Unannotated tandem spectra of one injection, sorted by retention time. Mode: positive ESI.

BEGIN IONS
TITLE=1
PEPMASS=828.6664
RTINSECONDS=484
81.068 6
83.076 5
86.091 9
120.966 4
124.996 5
141.161 5
145.047 5
164.007 4
184.071 100
185.072 8
186.076 5
186.098 4
264.033 6
308.973 6
312.249 5
388.115 6
425.392 4
428.872 4
440.251 5
550.490 5
552.506 5
647.582 5
649.545 4
687.635 5
689.633 13
690.649 6
765.463 4
813.624 5
END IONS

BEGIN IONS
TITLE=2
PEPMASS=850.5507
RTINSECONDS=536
86.102 8
104.103 8
146.976 9
184.070 100
185.073 9
204.083 15
272.094 8
285.054 8
322.012 12
352.286 7
467.123 8
484.756 9
504.340 8
577.513 17
578.518 7
599.516 8
643.402 7
661.672 9
662.607 8
662.647 8
723.497 12
734.468 9
782.561 8
782.624 9
783.571 14
793.478 8
794.593 9
808.076 8
END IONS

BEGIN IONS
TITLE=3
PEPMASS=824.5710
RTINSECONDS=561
86.099 11
125.003 10
145.997 9
146.979 29
184.070 100
185.074 19
186.077 8
208.142 11
266.283 8
303.979 8
306.285 9
309.183 9
412.163 7
479.192 8
516.258 8
562.358 7
563.523 10
570.521 8
628.520 8
688.623 8
725.743 8
763.475 13
763.518 8
764.492 17
765.509 18
767.525 8
789.391 7
807.467 8
END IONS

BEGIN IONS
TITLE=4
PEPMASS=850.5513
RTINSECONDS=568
86.091 9
107.083 9
111.111 9
124.076 11
139.055 8
180.161 10
184.071 100
185.073 18
216.250 9
272.095 9
281.981 9
283.998 19
284.256 11
292.982 12
313.265 15
324.035 9
425.417 12
496.460 8
504.343 10
577.512 14
614.537 8
724.469 12
724.536 9
782.570 32
783.575 14
783.760 9
791.563 10
848.580 10
END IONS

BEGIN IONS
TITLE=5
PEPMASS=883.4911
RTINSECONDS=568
109.098 19
184.071 63
217.148 18
233.149 16
270.042 16
283.015 20
286.021 18
303.989 14
305.242 15
305.978 100
317.211 15
325.274 15
339.289 14
541.141 14
549.483 16
570.524 15
577.515 14
601.518 17
603.534 24
604.546 22
605.558 27
618.511 16
623.375 15
627.527 19
656.569 14
703.646 14
760.601 19
883.494 28
END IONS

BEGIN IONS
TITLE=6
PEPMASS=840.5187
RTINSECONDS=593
146.977 12
155.052 10
163.155 9
184.071 100
185.071 10
195.149 13
233.170 8
291.212 8
305.975 8
319.214 9
321.951 9
482.182 8
577.524 9
602.386 8
603.533 11
666.472 10
667.509 9
670.584 8
721.479 14
780.558 10
781.569 8
781.608 8
782.565 9
784.552 10
824.419 8
836.535 10
836.664 10
838.770 8
END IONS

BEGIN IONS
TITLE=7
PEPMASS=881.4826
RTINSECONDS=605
87.042 14
124.994 14
146.983 16
168.031 16
182.144 15
184.074 14
207.995 16
233.191 14
251.919 13
268.003 24
283.994 15
284.031 12
297.998 14
305.978 100
306.024 12
306.979 23
323.998 12
502.400 12
508.056 12
603.533 45
604.549 14
605.550 17
624.254 12
675.610 12
782.574 15
801.472 14
877.703 12
881.471 37
END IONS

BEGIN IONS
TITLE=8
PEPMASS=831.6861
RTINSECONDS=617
86.093 10
123.074 8
146.971 8
146.980 8
163.059 11
184.070 100
185.072 8
242.282 8
252.270 9
255.145 10
268.001 10
283.984 9
293.220 11
297.182 8
649.508 12
650.516 9
650.592 9
651.540 11
686.612 10
727.184 8
754.524 9
770.603 9
771.492 17
772.513 8
772.668 11
773.514 12
782.546 10
789.485 9
END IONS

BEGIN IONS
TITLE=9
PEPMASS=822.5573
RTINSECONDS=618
140.063 12
184.070 100
185.077 10
186.077 12
216.893 14
218.002 10
229.927 12
233.170 14
303.980 13
305.980 39
311.290 11
407.338 13
464.223 12
488.208 12
505.376 10
520.517 11
521.384 13
536.268 12
539.385 12
552.941 12
597.264 11
597.488 10
681.558 10
683.615 12
697.472 12
762.492 12
806.547 12
819.565 11
END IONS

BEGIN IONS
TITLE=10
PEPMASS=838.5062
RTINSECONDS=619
87.096 17
105.066 15
117.944 15
132.093 16
146.979 47
164.007 17
175.142 17
184.071 100
185.074 30
244.024 18
326.813 16
336.943 16
576.505 33
597.478 33
721.474 18
722.499 21
723.537 15
724.484 18
725.551 20
776.602 24
780.545 46
781.542 20
782.554 22
822.454 16
835.661 17
836.560 15
836.689 20
838.516 17
END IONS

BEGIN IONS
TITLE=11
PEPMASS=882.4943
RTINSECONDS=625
97.093 9
101.068 9
112.126 10
146.981 14
184.066 10
257.953 10
277.281 9
288.984 14
289.992 11
305.978 100
306.980 18
307.971 9
308.984 9
441.237 9
525.660 11
575.499 11
603.527 16
625.477 11
741.904 10
747.519 11
758.576 12
767.560 10
810.603 11
815.628 11
864.681 10
878.484 13
880.480 33
882.489 21
END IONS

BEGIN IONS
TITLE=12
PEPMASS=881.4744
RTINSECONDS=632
95.082 11
104.123 9
175.148 11
285.228 11
286.276 10
291.011 9
303.980 15
304.006 11
305.976 100
316.849 10
551.501 9
576.508 10
577.518 9
578.543 9
579.509 9
597.477 10
603.540 9
604.518 11
622.248 10
719.489 11
728.583 10
760.476 9
764.587 9
798.548 9
810.601 10
811.613 10
823.542 9
881.474 24
END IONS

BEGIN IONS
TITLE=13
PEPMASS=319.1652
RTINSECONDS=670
77.039 15
107.056 6
118.037 6
174.060 8
184.904 12
212.104 10
213.020 5
213.111 11
214.115 14
215.117 11
216.028 13
222.089 14
235.093 10
236.108 17
237.111 14
252.131 10
253.028 11
259.106 16
260.145 7
261.111 8
263.129 9
265.028 9
277.155 11
278.139 11
279.144 10
304.097 9
319.162 100
END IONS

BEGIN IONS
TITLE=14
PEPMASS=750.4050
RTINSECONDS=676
101.079 22
131.033 21
151.944 18
157.119 19
184.070 36
186.076 17
200.119 14
226.945 20
264.272 15
305.170 14
507.409 17
549.507 14
576.500 16
603.530 15
605.557 25
606.542 22
606.568 20
607.559 15
615.510 14
655.578 15
662.482 15
709.384 100
709.926 14
710.391 52
711.378 77
746.585 16
748.484 15
748.619 17
END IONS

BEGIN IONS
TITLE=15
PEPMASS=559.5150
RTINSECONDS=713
101.070 19
172.026 14
190.970 13
202.864 8
206.885 14
216.918 20
218.915 9
226.938 11
230.975 12
244.848 14
268.848 12
283.261 13
284.997 15
353.033 14
389.189 8
400.252 11
413.278 11
488.234 8
490.054 13
490.472 10
514.205 17
540.530 10
556.499 13
556.546 10
556.585 8
557.494 8
557.568 14
559.516 100
END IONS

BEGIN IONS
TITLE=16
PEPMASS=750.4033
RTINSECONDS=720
87.038 10
95.082 8
101.062 11
124.930 9
148.080 9
162.045 9
166.063 11
184.070 31
225.160 9
226.946 9
237.918 9
289.147 8
320.164 8
339.279 9
412.983 12
480.381 11
480.821 9
563.505 8
605.546 17
606.555 15
608.506 10
611.098 9
709.377 100
710.379 41
711.374 35
712.381 16
713.378 9
747.486 9
END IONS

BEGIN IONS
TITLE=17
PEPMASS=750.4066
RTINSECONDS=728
147.013 12
184.068 38
207.988 14
226.952 12
265.245 13
337.239 12
356.956 12
359.296 14
369.993 14
397.137 14
402.048 11
421.911 11
464.426 13
465.223 12
517.543 12
534.481 12
605.548 13
606.555 13
607.548 15
607.604 12
633.578 12
709.377 100
709.508 27
710.383 61
711.378 31
713.363 13
747.565 20
748.485 21
END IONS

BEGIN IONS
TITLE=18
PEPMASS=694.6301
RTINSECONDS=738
87.039 14
109.101 11
115.067 12
117.084 12
120.961 13
125.054 13
130.093 12
131.029 17
163.054 11
184.079 11
184.994 12
210.091 13
216.926 14
217.937 11
226.948 12
233.026 14
240.877 13
310.250 12
311.824 11
366.867 11
432.979 12
556.379 11
577.524 15
652.578 19
683.897 12
691.456 16
691.590 11
694.627 100
END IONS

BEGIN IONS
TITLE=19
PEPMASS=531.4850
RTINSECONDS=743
90.973 12
119.995 9
124.036 16
130.065 8
147.000 9
158.960 9
172.005 8
176.065 9
184.982 11
211.002 7
214.019 11
218.983 10
226.947 12
260.828 11
283.261 10
310.996 8
343.119 9
379.810 7
396.997 7
410.292 8
418.206 8
468.951 10
475.179 9
489.807 7
512.507 10
528.541 17
529.422 8
531.482 100
END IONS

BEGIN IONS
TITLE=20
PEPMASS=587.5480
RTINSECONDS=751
147.004 13
149.081 11
158.963 11
162.047 10
182.983 9
184.986 8
189.015 9
201.954 11
210.052 13
228.911 12
233.024 14
249.117 9
280.073 9
284.270 9
305.678 11
329.181 10
345.157 10
360.938 12
394.235 14
455.266 11
514.546 8
548.619 9
556.310 10
571.520 11
584.611 10
585.385 9
585.608 18
587.552 100
END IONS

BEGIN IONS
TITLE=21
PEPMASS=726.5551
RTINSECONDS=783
79.050 9
80.945 8
146.980 19
216.920 12
226.950 10
233.018 8
298.967 8
411.272 8
412.999 10
542.488 18
542.529 13
543.489 15
575.731 8
598.431 11
605.564 10
627.532 9
628.524 16
636.914 9
666.481 27
684.645 9
685.434 100
685.535 13
685.576 8
686.441 26
687.439 16
688.463 14
722.646 13
724.659 8
END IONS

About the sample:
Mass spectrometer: maXis
This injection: run type: blank
Data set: 3D WinCF Tubes
